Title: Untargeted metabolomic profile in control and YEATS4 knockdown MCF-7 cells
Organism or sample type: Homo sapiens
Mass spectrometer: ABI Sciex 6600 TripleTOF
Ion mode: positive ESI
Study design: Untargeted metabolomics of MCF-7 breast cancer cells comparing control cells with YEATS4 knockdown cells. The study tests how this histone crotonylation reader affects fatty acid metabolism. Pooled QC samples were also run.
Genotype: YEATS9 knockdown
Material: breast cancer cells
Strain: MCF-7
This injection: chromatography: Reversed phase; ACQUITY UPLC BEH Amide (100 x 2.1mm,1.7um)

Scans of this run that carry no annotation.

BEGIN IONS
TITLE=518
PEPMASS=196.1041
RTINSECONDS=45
65.0396 63
91.0573 999
107.0525 97
109.0700 63
118.0664 47
119.0518 523
121.0304 47
136.0804 673
137.0609 567
147.0492 47
END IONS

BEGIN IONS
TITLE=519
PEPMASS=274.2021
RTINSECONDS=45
69.0728 37
86.1003 490
144.0853 999
END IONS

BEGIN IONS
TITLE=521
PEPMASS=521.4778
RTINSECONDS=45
69.0728 102
71.0881 102
81.0719 87
83.0874 120
85.1030 131
95.0879 183
109.1053 144
135.1198 92
211.2107 111
521.4785 999
END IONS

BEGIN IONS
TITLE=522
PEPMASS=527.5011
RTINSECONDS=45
60.0447 49
210.1948 32
271.2486 283
282.2882 26
300.2996 88
318.3085 38
491.4763 28
509.4909 96
521.4785 50
527.5004 999
END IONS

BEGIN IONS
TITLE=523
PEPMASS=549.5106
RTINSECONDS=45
71.0857 40
81.0706 42
83.0874 55
85.1043 33
95.0879 66
97.1048 45
109.1038 58
211.2128 44
527.5004 88
549.5096 999
END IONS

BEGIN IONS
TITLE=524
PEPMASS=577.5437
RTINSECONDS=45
81.0719 20
83.0887 21
85.1030 19
95.0879 39
97.1034 19
109.1038 21
239.2486 30
265.2640 35
549.5129 52
577.5447 999
END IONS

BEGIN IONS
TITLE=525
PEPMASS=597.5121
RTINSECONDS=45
311.2770 35
577.5413 999
597.5128 77
END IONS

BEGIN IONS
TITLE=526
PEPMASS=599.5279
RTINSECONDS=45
79.0549 51
81.0757 51
83.0861 34
93.0745 34
95.0906 84
105.0740 51
311.2721 51
313.2812 269
597.5094 93
599.5276 999
END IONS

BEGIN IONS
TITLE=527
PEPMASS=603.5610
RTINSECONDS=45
81.0744 18
83.0874 29
95.0893 32
97.1034 22
109.1038 33
111.1212 16
121.1031 23
247.2554 24
265.2617 93
603.5604 999
END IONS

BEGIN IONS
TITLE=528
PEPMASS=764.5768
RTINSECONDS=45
575.5234 999
603.5604 300
END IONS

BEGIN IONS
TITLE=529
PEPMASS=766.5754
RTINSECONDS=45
133.0871 51
575.5268 364
577.5380 999
749.5514 110
END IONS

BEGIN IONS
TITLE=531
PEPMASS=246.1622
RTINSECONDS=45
55.0563 310
58.9973 904
67.0565 470
69.0716 921
76.0255 250
81.0731 931
83.0886 469
86.9932 597
142.1636 999
200.1544 331
END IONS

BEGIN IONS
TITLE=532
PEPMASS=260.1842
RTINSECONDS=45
55.0563 115
58.9973 85
67.0565 67
69.0716 106
72.0821 300
81.0706 114
86.9919 85
142.1652 134
144.0836 999
156.1780 138
END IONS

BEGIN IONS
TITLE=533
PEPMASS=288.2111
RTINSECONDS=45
55.0553 322
67.0554 320
69.0716 519
76.0219 312
81.0731 334
83.0874 504
87.0286 455
95.0878 495
184.2093 999
242.1987 417
END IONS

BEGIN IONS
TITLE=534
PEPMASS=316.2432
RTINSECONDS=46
67.0554 211
69.0716 227
81.0706 286
83.0874 243
87.0286 364
95.0878 292
184.2150 173
212.2433 999
270.2356 312
316.2457 200
END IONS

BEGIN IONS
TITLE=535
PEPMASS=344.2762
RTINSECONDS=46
69.0727 323
81.0719 272
83.0886 283
87.0260 324
95.0878 365
97.1033 275
240.2778 999
298.2669 577
327.2488 248
344.2746 432
END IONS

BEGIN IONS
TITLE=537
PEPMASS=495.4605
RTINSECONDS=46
57.0714 198
71.0880 248
81.0693 198
95.0851 488
123.1235 198
211.2147 248
246.1560 198
268.3100 198
326.3012 248
495.4565 999
END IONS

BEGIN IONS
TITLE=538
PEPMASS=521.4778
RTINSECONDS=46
81.0706 161
83.0874 199
95.0878 184
97.1033 99
105.0725 145
109.1008 120
121.1015 74
123.1204 74
211.2106 108
521.4816 999
END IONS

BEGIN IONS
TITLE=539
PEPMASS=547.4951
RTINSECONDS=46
67.0554 56
81.0731 106
83.0886 43
95.0892 130
97.1033 51
121.1000 53
135.1214 93
237.2290 166
521.4911 88
547.4951 999
END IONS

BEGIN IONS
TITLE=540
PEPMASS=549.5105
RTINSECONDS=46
57.0714 56
83.0861 70
95.0892 99
109.1037 80
111.1167 59
133.0919 59
211.2127 52
237.2290 82
547.4852 198
549.5127 999
END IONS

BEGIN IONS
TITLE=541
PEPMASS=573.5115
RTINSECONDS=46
57.0703 75
81.0731 75
95.0892 149
105.0696 296
109.1067 149
135.1198 112
177.1240 112
237.2225 112
549.5127 999
573.5054 948
END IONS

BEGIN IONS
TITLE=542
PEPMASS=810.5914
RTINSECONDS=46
155.0770 47
177.1184 59
241.1195 47
259.1288 47
345.1669 88
431.2090 72
517.2507 47
573.5054 65
793.5647 310
810.5836 999
END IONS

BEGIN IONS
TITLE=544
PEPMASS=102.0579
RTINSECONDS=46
41.0397 89
43.0185 103
44.0515 79
46.0302 108
56.0514 983
60.0491 43
74.0256 999
84.0483 216
85.0304 30
END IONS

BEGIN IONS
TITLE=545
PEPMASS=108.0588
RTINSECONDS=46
54.0360 228
68.0360 40
74.0256 34
81.0466 999
END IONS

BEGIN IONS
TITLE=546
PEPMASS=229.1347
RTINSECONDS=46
43.0545 365
55.0563 999
67.0554 762
69.0716 501
81.0693 573
83.0874 919
84.0922 365
91.0572 365
95.0865 532
96.0923 513
END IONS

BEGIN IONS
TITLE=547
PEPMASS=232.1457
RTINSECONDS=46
55.0532 231
58.9963 899
67.0565 675
69.0692 999
86.9906 606
105.0019 376
109.1023 424
116.0547 233
128.1451 722
155.1295 322
END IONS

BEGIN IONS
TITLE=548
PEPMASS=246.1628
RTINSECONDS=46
55.0553 431
58.9973 890
67.0565 408
69.0716 807
76.0231 284
81.0719 999
83.0874 392
86.9932 414
142.1636 973
200.1544 278
END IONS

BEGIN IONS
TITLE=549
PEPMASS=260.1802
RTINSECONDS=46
55.0553 380
58.9952 567
69.0716 591
81.0719 571
83.0886 377
86.9906 369
142.1652 999
144.0870 840
156.1798 415
200.1564 433
END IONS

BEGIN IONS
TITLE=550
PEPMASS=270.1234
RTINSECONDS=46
105.0336 175
123.0720 413
138.0581 119
150.0621 126
223.1074 68
224.1162 256
240.1080 77
242.1265 952
252.1119 328
270.1224 999
END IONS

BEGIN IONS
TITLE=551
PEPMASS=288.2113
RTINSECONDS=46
44.0515 640
57.0703 460
81.0719 390
83.0886 404
87.0313 396
95.0865 409
104.0751 343
106.0906 416
184.2150 999
270.2934 500
END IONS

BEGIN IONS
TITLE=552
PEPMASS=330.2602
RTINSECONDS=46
60.0469 76
88.0780 92
95.0851 118
106.0877 110
182.0906 80
198.0880 999
226.2589 94
288.2960 92
312.1304 180
312.3316 128
END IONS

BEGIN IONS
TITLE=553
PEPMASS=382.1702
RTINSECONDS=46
182.0564 324
194.0558 170
250.1209 999
382.1720 84
END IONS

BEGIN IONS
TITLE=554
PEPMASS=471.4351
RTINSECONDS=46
60.0447 252
182.0526 104
215.1833 784
250.1187 360
282.2905 151
300.3019 171
382.1665 70
435.4099 73
453.4252 127
471.4333 999
END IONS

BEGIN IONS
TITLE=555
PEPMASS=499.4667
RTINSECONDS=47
60.0447 138
105.0725 172
177.1184 103
215.1792 436
300.2897 138
386.3484 103
453.4162 190
463.4391 103
471.4333 999
499.4593 640
END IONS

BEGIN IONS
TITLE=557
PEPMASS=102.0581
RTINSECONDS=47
41.0397 117
42.0370 58
43.0185 322
44.0515 146
46.0302 195
54.0123 58
56.0504 968
60.0469 206
74.0280 999
84.0496 146
END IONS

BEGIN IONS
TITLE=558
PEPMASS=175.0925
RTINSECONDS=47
77.0386 60
103.0554 78
104.0522 165
130.0693 790
132.0482 999
157.0785 74
158.0647 142
END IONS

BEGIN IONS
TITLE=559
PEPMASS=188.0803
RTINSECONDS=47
58.9952 96
65.0395 96
99.0280 185
107.0728 366
130.0709 128
132.0482 159
139.0490 999
140.0567 275
152.0571 436
170.0677 865
END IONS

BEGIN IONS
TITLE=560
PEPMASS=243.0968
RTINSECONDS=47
91.0545 33
103.0568 49
145.0840 48
170.0750 81
172.0934 915
198.0721 999
200.0887 84
226.0686 33
243.0984 381
END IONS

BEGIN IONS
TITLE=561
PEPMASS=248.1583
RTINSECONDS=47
55.0542 340
60.9904 340
67.0576 425
69.0704 588
81.0731 969
89.0262 829
172.0934 999
198.0800 461
202.1515 340
243.0918 425
END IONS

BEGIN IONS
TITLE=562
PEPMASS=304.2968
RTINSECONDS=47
56.0514 362
57.0713 708
58.0662 409
71.0880 529
74.0630 759
88.0780 444
118.0892 383
122.0855 999
256.2704 907
304.2969 899
END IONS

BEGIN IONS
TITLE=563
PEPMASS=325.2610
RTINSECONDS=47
56.0525 236
57.0363 236
58.0641 236
67.0576 236
69.0692 236
88.0780 473
122.0840 355
256.2749 999
273.1892 355
304.2945 678
END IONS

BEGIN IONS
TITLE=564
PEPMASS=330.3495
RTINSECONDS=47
57.0703 19
70.0656 33
71.0892 19
88.0793 79
102.0946 16
106.0862 61
198.0860 27
286.3259 12
312.3390 80
330.3475 999
END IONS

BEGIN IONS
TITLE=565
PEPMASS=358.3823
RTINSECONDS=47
57.0713 12
70.0656 37
88.0780 70
89.0620 15
102.0932 15
106.0877 67
312.3390 15
330.3475 215
340.3741 91
358.3799 999
END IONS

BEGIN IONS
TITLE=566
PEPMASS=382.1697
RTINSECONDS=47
88.0754 34
116.0743 34
167.1134 34
182.0545 239
194.0558 95
250.1186 578
314.3615 34
340.3716 68
358.3852 999
382.1692 85
END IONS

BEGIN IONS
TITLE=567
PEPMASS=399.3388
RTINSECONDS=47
57.0682 250
58.0116 250
70.0667 250
71.0845 500
85.1030 500
86.0963 500
101.0677 250
182.0583 500
199.1595 500
250.1208 999
END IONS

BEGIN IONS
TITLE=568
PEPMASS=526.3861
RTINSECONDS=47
53.9885 200
55.0094 200
131.0939 200
133.0887 200
137.0115 200
157.0909 200
159.1018 400
185.9395 200
188.0786 999
205.1076 599
END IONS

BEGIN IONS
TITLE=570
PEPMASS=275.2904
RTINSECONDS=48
43.0563 20
57.0724 45
70.0679 84
88.0793 203
89.0819 49
102.0946 38
106.0906 120
107.0932 37
257.2793 168
275.2908 999
END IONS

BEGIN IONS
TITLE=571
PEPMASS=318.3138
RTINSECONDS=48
57.0713 50
70.0667 77
88.0780 222
102.0946 95
106.0891 53
256.2726 987
257.2770 188
275.2908 999
300.3043 46
318.3133 531
END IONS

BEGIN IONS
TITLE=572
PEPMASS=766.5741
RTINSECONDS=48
184.0796 50
256.2749 61
318.3108 52
339.3016 32
625.5464 999
766.5800 74
END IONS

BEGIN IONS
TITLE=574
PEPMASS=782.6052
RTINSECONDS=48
184.0815 612
780.5851 105
782.6046 999
END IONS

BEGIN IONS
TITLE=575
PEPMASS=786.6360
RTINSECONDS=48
184.0815 680
782.6046 301
786.6317 999
END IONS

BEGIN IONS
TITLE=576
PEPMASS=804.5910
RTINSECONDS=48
184.0815 519
786.6317 203
804.5887 999
END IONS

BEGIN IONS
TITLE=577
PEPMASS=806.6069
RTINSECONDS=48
184.0796 529
804.5927 52
806.6071 999
END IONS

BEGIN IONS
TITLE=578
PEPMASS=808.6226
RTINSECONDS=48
184.0796 605
806.6031 97
808.6200 999
END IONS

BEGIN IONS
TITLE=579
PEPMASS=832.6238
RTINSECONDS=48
184.0815 401
808.6240 358
832.6218 999
END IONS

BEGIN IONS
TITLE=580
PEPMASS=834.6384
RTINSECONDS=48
184.0796 426
832.6218 143
834.6344 999
END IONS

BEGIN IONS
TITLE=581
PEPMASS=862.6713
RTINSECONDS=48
184.0796 354
834.6344 401
862.6697 999
END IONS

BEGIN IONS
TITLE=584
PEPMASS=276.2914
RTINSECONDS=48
57.0713 35
70.0678 58
88.0792 120
106.0890 96
256.2746 183
258.2809 36
274.2864 999
276.2917 280
END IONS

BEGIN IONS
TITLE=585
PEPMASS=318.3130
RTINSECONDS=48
70.0655 40
88.0779 123
102.0931 69
256.2724 999
276.2917 35
300.3015 43
318.3105 603
END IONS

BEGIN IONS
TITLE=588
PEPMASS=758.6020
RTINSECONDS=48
184.0794 898
758.5999 999
END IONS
